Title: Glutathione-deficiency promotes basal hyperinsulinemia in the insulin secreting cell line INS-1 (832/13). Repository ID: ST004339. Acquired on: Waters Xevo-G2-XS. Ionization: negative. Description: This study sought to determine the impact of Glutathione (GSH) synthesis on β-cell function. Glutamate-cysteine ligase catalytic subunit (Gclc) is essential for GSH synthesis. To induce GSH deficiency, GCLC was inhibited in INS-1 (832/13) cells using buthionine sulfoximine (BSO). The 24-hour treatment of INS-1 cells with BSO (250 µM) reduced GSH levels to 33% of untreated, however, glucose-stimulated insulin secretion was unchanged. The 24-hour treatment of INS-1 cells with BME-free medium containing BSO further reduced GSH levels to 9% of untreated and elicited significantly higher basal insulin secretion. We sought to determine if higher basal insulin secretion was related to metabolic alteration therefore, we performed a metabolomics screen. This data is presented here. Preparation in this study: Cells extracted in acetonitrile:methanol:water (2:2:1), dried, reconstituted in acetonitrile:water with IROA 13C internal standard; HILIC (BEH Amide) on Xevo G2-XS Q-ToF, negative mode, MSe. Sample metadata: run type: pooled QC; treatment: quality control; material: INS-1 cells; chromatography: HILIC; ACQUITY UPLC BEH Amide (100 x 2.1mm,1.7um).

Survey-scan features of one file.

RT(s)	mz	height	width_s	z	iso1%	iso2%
31	786.544	7.9e4	2	1	48	-
31	327.172	6.3e4	2	-	-	-
31	725.427	6.2e4	2	-	-	-
31	152.984	5.0e4	1	-	-	-
31	709.432	4.3e4	3	1	47	58
31	445.367	3.9e4	2	-	-	-
31	373.046	3.7e4	1	-	-	-
31	289.033	3.6e4	1	-	-	-
31	446.372	3.4e4	2	-	-	-
31	565.343	3.2e4	3	-	-	-
31	172.957	2.7e4	4	-	-	-
31	368.170	2.7e4	1	1	36	-
31	211.005	2.6e4	1	-	-	-
31	402.133	1.9e4	3	-	-	-
31	631.373	1.5e4	1	-	-	-
31	679.407	1.1e4	3	-	-	-
31	749.429	9.4e3	2	-	-	-
31	673.393	9.3e3	2	-	-	-
31	507.284	7.4e3	4	-	-	-
31	280.129	6.3e3	2	-	-	-
31	672.421	6.1e3	1	-	-	-
31	854.569	8.0e4	2	-	-	-
31	181.990	7.6e4	2	-	-	-
31	84.949	6.5e4	3	-	-	-
31	852.557	6.4e4	2	1	56	-
31	617.357	6.0e4	2	1	32	-
31	372.159	4.9e4	2	1	28	-
31	211.132	4.2e4	1	-	-	-
31	856.582	3.1e4	2	-	-	-
31	291.199	2.4e4	2	-	-	-
31	361.179	2.1e4	2	-	-	-
31	248.970	2.1e4	5	-	-	-
31	703.428	2.0e4	2	-	-	-
31	580.336	1.9e4	2	-	-	-
31	651.388	1.8e4	2	-	-	-
31	357.150	1.6e4	3	-	-	-
31	637.325	1.3e4	2	-	-	-
31	687.410	1.2e4	2	-	-	-
31	612.328	1.2e4	3	-	-	-
31	796.522	1.1e4	2	-	-	-
31	539.359	1.0e4	2	-	-	-
31	644.320	9.3e3	3	-	-	-
31	370.144	7.5e3	2	-	-	-
31	314.874	6.6e3	3	-	-	-
31	194.080	1.0e5	2	-	-	-
31	158.060	9.8e4	2	-	-	-
31	395.244	7.0e4	2	-	-	-
31	434.266	3.7e4	3	-	-	-
31	299.026	3.6e4	2	-	-	-
31	802.538	3.5e4	2	1	47	29
31	689.413	3.1e4	2	-	-	-
31	603.341	2.0e4	2	-	-	-
31	411.234	8.3e3	3	-	-	-
31	267.063	7.6e3	6	-	-	-
31	893.671	7.4e3	2	-	-	-
32	311.297	9.2e4	2	1	23	-
32	396.229	7.7e4	3	-	-	-
32	534.487	6.8e4	2	-	-	-
32	359.165	5.3e4	3	1	26	-
32	481.298	4.1e4	3	-	-	-
32	451.450	4.0e4	2	-	-	-
32	277.182	2.7e4	4	-	-	-
32	549.522	2.1e4	2	-	-	-
32	816.555	1.7e4	2	-	-	-
32	419.351	1.7e4	3	-	-	-
32	357.143	1.5e4	3	-	-	-
32	349.143	1.4e4	3	-	-	-
33	367.358	9.6e4	3	-	-	-
33	409.405	8.5e4	2	-	-	-
33	351.250	8.1e4	2	-	-	-
33	625.424	6.4e4	2	-	-	-
33	365.265	6.3e4	2	-	-	-
33	561.485	3.2e4	1	-	-	-
33	523.290	2.8e4	2	-	-	-
33	485.373	2.8e4	1	-	-	-
33	733.443	2.5e4	1	-	-	-
33	449.254	2.2e4	4	-	-	-
33	729.534	2.2e4	2	1	53	-
33	413.198	1.3e4	1	-	-	-
33	647.367	1.3e4	2	-	-	-
33	563.505	1.3e4	2	-	-	-
33	490.254	1.3e4	2	-	-	-
33	553.402	1.1e4	2	-	-	-
33	607.565	7.4e3	2	-	-	-
33	605.545	7.3e3	2	-	-	-
33	241.108	8.9e4	1	-	-	-
33	597.392	8.3e4	2	1	35	-
33	256.525	7.7e4	1	-	-	-
33	269.249	5.1e4	4	-	-	-
33	237.090	3.5e4	5	-	-	-
33	335.152	2.8e4	2	-	-	-
33	323.219	2.6e4	2	-	-	-
33	206.026	2.2e4	1	-	-	-
33	701.501	1.9e4	2	1	50	-
33	483.308	1.9e4	3	-	-	-
33	124.989	1.7e4	2	-	-	-
33	837.547	1.4e4	2	1	65	-
33	493.422	1.2e4	3	-	-	-
33	533.453	8.9e3	2	-	-	-
33	267.231	8.7e3	2	-	-	-
